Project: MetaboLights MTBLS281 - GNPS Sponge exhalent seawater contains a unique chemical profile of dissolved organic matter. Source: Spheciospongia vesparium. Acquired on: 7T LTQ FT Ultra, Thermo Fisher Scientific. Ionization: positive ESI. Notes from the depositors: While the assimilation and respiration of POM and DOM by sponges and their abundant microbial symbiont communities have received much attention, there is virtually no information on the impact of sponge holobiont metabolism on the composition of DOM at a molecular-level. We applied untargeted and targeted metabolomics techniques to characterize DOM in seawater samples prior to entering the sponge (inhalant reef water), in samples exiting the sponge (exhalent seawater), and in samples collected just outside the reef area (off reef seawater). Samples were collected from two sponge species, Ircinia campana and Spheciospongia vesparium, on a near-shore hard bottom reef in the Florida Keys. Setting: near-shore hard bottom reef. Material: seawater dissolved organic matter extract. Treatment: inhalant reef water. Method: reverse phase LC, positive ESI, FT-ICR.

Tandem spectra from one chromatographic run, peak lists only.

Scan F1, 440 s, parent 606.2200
	[524.8987,575]
	[525.9667,518]
	[528.3909,511]
	[531.2184,597]
	[544.2537,1027]
	[547.1392,571]
	[552.1946,737]
	[553.0181,441]
	[560.9951,533]
	[562.2540,1190]
	[562.9115,682]
	[570.1511,1738]
	[571.1336,2100]
	[587.3406,619]
	[588.1014,10000]
	[589.0277,3198]
	[597.0284,509]
	[597.7687,817]

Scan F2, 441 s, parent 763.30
	[530.3621,936]
	[533.9854,744]
	[597.4739,758]
	[632.9709,1094]
	[664.6625,970]
	[694.6354,823]
	[701.4537,972]
	[702.8319,842]
	[709.3741,941]
	[709.9789,2155]
	[717.5504,922]
	[718.2089,1143]
	[719.3152,3115]
	[727.0837,1203]
	[727.9905,878]
	[731.1750,1377]
	[745.0799,10000]
	[746.1829,2600]

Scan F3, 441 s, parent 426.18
	[346.1927,435]
	[362.0822,401]
	[364.0900,708]
	[365.2314,479]
	[366.1762,382]
	[367.1736,295]
	[380.0490,1111]
	[381.2260,564]
	[382.1429,1342]
	[383.2031,284]
	[390.2515,1395]
	[391.1356,804]
	[394.2509,414]
	[407.1977,1300]
	[408.1436,10000]
	[409.0814,2437]
	[416.8082,282]
	[417.6911,249]

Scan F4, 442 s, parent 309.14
	[234.1351,331]
	[244.1853,359]
	[245.2111,244]
	[247.1306,670]
	[248.2322,519]
	[249.1023,441]
	[262.1470,521]
	[263.1069,940]
	[264.1033,620]
	[265.1263,10000]
	[272.2701,291]
	[273.0932,475]
	[276.1617,274]
	[281.2281,302]
	[290.2205,2164]
	[291.0699,5708]
	[292.0674,1038]
	[299.8841,378]

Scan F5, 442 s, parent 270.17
	[182.0513,288]
	[184.1808,349]
	[192.1445,4304]
	[206.0886,373]
	[208.2448,338]
	[210.1375,4465]
	[212.2516,349]
	[224.1324,1586]
	[224.9770,269]
	[226.1238,662]
	[228.0233,359]
	[234.1176,5938]
	[235.1605,710]
	[238.1277,809]
	[242.2428,520]
	[252.1030,10000]
	[253.0917,1388]
	[260.8615,367]

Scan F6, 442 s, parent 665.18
	[557.2717,406]
	[565.4020,548]
	[602.0255,699]
	[603.2017,1212]
	[612.1472,831]
	[619.0803,627]
	[620.2078,927]
	[621.1711,1254]
	[629.1440,974]
	[629.8371,789]
	[636.3495,883]
	[637.3096,422]
	[642.0844,432]
	[646.1571,1556]
	[647.0690,10000]
	[648.0284,2185]
	[655.5115,484]
	[656.3512,486]

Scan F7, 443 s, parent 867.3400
	[327.3080,1954]
	[525.1979,1268]
	[537.1526,1711]
	[600.9570,2951]
	[617.8972,2221]
	[643.1346,1552]
	[645.1705,2384]
	[769.0544,3101]
	[786.5817,1221]
	[792.7059,1729]
	[813.7537,2130]
	[822.3333,2780]
	[823.2638,10000]
	[831.0468,3634]
	[834.8517,4381]
	[848.7540,2313]
	[849.3004,9695]
	[857.7930,2089]

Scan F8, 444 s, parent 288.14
	[168.1254,242]
	[202.1310,198]
	[216.0689,231]
	[227.1372,262]
	[228.1215,771]
	[229.0911,256]
	[234.1785,840]
	[242.0527,620]
	[243.1412,287]
	[244.1139,914]
	[252.0816,10000]
	[258.0134,236]
	[260.0807,448]
	[269.0985,457]
	[270.0639,5508]
	[271.2434,828]
	[273.0988,325]
	[279.0745,223]

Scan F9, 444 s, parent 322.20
	[131.0047,690]
	[177.9664,294]
	[218.1453,355]
	[230.1170,463]
	[234.0729,293]
	[258.1121,415]
	[260.2126,1070]
	[262.1527,1158]
	[276.1178,1779]
	[277.0973,440]
	[278.1133,1231]
	[279.2444,307]
	[286.1353,1154]
	[290.0623,356]
	[294.2513,641]
	[304.1237,10000]
	[305.1213,1598]
	[313.3217,591]

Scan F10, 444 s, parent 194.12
	[133.9531,164]
	[135.0480,469]
	[138.0398,246]
	[148.0750,607]
	[149.0436,206]
	[149.8448,353]
	[150.9499,340]
	[152.0397,327]
	[152.8584,635]
	[159.0303,123]
	[162.0157,188]
	[166.0828,315]
	[176.0750,10000]
	[176.9943,3909]
	[178.1522,137]
	[185.2305,107]
	[194.1162,2030]

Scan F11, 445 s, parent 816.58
	[414.2684,942]
	[552.3239,746]
	[592.6732,1229]
	[712.2288,951]
	[736.4854,619]
	[745.2375,1069]
	[754.3557,1857]
	[755.2151,637]
	[757.0482,1149]
	[772.2907,2493]
	[779.9292,1949]
	[780.9617,1591]
	[781.7330,767]
	[786.5001,693]
	[788.5544,1327]
	[798.1369,10000]
	[799.3488,993]
	[807.1122,1053]

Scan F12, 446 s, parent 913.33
	[487.2333,688]
	[552.8004,917]
	[576.3557,671]
	[587.3046,715]
	[745.9385,1654]
	[766.5272,814]
	[767.3440,1008]
	[779.4702,1068]
	[800.4640,691]
	[830.3900,733]
	[849.2886,700]
	[851.2341,1566]
	[867.0950,1183]
	[869.2030,2100]
	[872.6348,902]
	[877.2947,1130]
	[894.3801,2942]
	[895.1208,10000]

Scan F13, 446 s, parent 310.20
	[166.0977,482]
	[184.0934,372]
	[220.0496,410]
	[222.1364,353]
	[224.0978,956]
	[236.1431,454]
	[238.1199,338]
	[248.1901,1416]
	[250.1138,823]
	[264.1317,1377]
	[265.1129,431]
	[266.1387,2737]
	[274.1485,1135]
	[278.1104,643]
	[280.0602,338]
	[282.0700,833]
	[292.1422,10000]
	[292.9953,1075]

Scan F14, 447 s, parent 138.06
	[68.9594,190]
	[81.0406,306]
	[81.8887,904]
	[83.9541,260]
	[88.1259,312]
	[94.9764,2430]
	[95.8969,9787]
	[96.9527,4585]
	[97.9212,2056]
	[99.9591,304]
	[108.8437,1881]
	[110.0191,4344]
	[110.9232,1506]
	[119.9187,10000]
	[120.9558,2236]
	[122.9850,841]

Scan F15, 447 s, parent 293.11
	[146.9876,3640]
	[191.1546,378]
	[230.2276,417]
	[231.0648,461]
	[232.0766,339]
	[233.1306,397]
	[246.1457,970]
	[247.0935,1219]
	[248.1779,781]
	[249.1722,878]
	[256.0796,342]
	[257.1754,584]
	[261.1257,373]
	[263.0229,589]
	[265.0408,452]
	[274.1472,3843]
	[275.1747,10000]
	[276.0987,733]

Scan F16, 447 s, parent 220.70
	[146.9911,101]
	[174.1023,108]
	[202.1015,10000]
	[203.0694,2106]

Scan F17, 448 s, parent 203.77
	[120.0282,832]
	[125.9346,1710]
	[134.9871,928]
	[144.0799,1042]
	[157.0833,1103]
	[158.0260,802]
	[159.0826,1171]
	[160.1451,773]
	[161.1239,1104]
	[162.0868,1818]
	[168.1543,649]
	[169.0640,1512]
	[173.9145,884]
	[175.0255,2070]
	[176.0098,2191]
	[184.9954,2637]
	[186.0446,10000]
	[195.2376,932]

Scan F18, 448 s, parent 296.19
	[178.0305,674]
	[208.2603,387]
	[210.1711,365]
	[222.0975,470]
	[232.1047,396]
	[234.1850,689]
	[236.0775,1835]
	[237.0755,381]
	[250.0858,1412]
	[250.9995,437]
	[252.0728,755]
	[260.1807,1317]
	[264.0971,431]
	[266.0888,399]
	[268.1567,465]
	[277.0545,959]
	[278.0763,10000]
	[278.9573,1109]

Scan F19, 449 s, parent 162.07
	[118.9110,3413]
	[119.8334,10000]
	[133.9084,106]
	[136.9426,126]
	[137.9309,509]
	[143.9614,308]
	[147.1031,103]

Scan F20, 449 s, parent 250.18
	[189.1392,248]
	[190.0905,540]
	[191.1158,214]
	[192.1661,445]
	[194.1636,210]
	[203.0884,343]
	[204.1570,1201]
	[206.0558,777]
	[208.1387,365]
	[214.0580,539]
	[215.1095,493]
	[218.0494,259]
	[219.0481,241]
	[220.1317,209]
	[222.1273,575]
	[232.1453,10000]
	[233.0104,1053]
	[240.9667,460]

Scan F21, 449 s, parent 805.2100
	[508.9978,590]
	[569.5602,677]
	[602.0957,696]
	[603.1833,1136]
	[609.0798,648]
	[613.5891,640]
	[663.7733,540]
	[682.1575,905]
	[701.1199,690]
	[727.2195,1021]
	[743.0730,1536]
	[760.1837,1577]
	[761.2496,2173]
	[769.0220,3125]
	[786.3099,3081]
	[787.1304,10000]
	[787.8771,1122]
	[791.2096,891]

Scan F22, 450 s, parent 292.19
	[173.0215,892]
	[187.1289,503]
	[193.0782,920]
	[215.0652,950]
	[229.2113,695]
	[230.2451,545]
	[232.1059,825]
	[233.1186,600]
	[246.1630,1927]
	[247.1338,1323]
	[248.1720,1740]
	[256.0493,719]
	[257.0975,1384]
	[260.1436,576]
	[262.1212,695]
	[273.2372,573]
	[274.1241,10000]
	[275.1030,1577]

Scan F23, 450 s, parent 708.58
	[595.2729,365]
	[610.2892,454]
	[627.1757,496]
	[627.7767,349]
	[647.2581,913]
	[648.2902,376]
	[649.2475,712]
	[655.2020,470]
	[662.0261,604]
	[664.2343,2644]
	[665.2968,602]
	[672.1547,1418]
	[673.0953,678]
	[678.2094,437]
	[690.1148,10000]
	[691.1264,4709]
	[692.0112,464]
	[699.1685,899]

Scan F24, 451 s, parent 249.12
	[188.0480,782]
	[189.1193,359]
	[190.1277,223]
	[191.1514,173]
	[192.0710,166]
	[193.0566,145]
	[202.0382,152]
	[203.1131,2256]
	[204.1366,170]
	[205.0890,983]
	[207.0639,458]
	[214.1331,140]
	[219.1660,679]
	[221.1128,309]
	[230.2549,691]
	[231.0440,10000]
	[232.1014,479]
	[240.2217,139]

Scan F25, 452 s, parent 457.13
	[377.0825,542]
	[393.1520,677]
	[395.1983,1252]
	[396.3705,976]
	[397.2851,530]
	[398.1374,790]
	[411.1208,913]
	[412.1357,1481]
	[413.2053,1438]
	[420.2059,547]
	[421.0116,2380]
	[422.1314,668]
	[427.3167,571]
	[438.2741,6602]
	[439.1261,10000]
	[440.2464,3010]
	[447.9871,588]
	[448.7663,515]

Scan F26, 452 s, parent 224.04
	[150.0888,936]
	[150.9901,704]
	[161.0654,653]
	[162.9995,880]
	[164.0281,895]
	[165.0332,519]
	[165.9885,451]
	[177.1035,933]
	[178.0682,1137]
	[180.0147,814]
	[181.1597,495]
	[182.1019,742]
	[195.0712,1003]
	[196.0105,987]
	[204.9717,4463]
	[206.0824,10000]
	[206.9825,926]
	[209.0166,820]

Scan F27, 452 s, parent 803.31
	[378.7256,892]
	[438.3543,1367]
	[457.1431,1149]
	[490.1196,831]
	[556.5469,797]
	[681.8448,1132]
	[705.3557,1035]
	[723.0503,778]
	[741.2256,2498]
	[749.7504,941]
	[759.1415,3538]
	[766.7144,1407]
	[767.2538,970]
	[768.0189,935]
	[775.5859,769]
	[782.0516,1249]
	[785.1868,10000]
	[786.2213,3572]

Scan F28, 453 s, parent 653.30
	[334.1245,343]
	[343.2371,332]
	[477.4389,307]
	[550.0696,374]
	[562.9413,414]
	[573.1071,549]
	[573.7530,352]
	[591.1586,1295]
	[599.1813,561]
	[600.3665,409]
	[605.0332,355]
	[608.3355,616]
	[609.1774,1184]
	[617.0481,1829]
	[621.4291,704]
	[635.0021,10000]
	[635.5444,1669]
	[636.1306,1497]

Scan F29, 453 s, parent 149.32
	[80.9167,168]
	[83.0833,282]
	[104.9639,2019]
	[106.1135,714]
	[107.0915,2814]
	[108.0698,1294]
	[110.1208,213]
	[117.0730,796]
	[121.0582,10000]
	[131.0318,6390]
	[132.0076,2308]

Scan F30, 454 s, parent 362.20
	[272.2491,545]
	[298.2235,524]
	[300.2133,892]
	[301.1921,412]
	[302.2230,691]
	[303.0811,426]
	[316.1656,2418]
	[317.1512,964]
	[318.1595,3257]
	[319.2155,456]
	[326.1522,1091]
	[327.0959,1118]
	[332.1132,450]
	[334.1668,641]
	[343.2124,952]
	[344.1344,10000]
	[345.1483,4158]
	[352.8657,456]
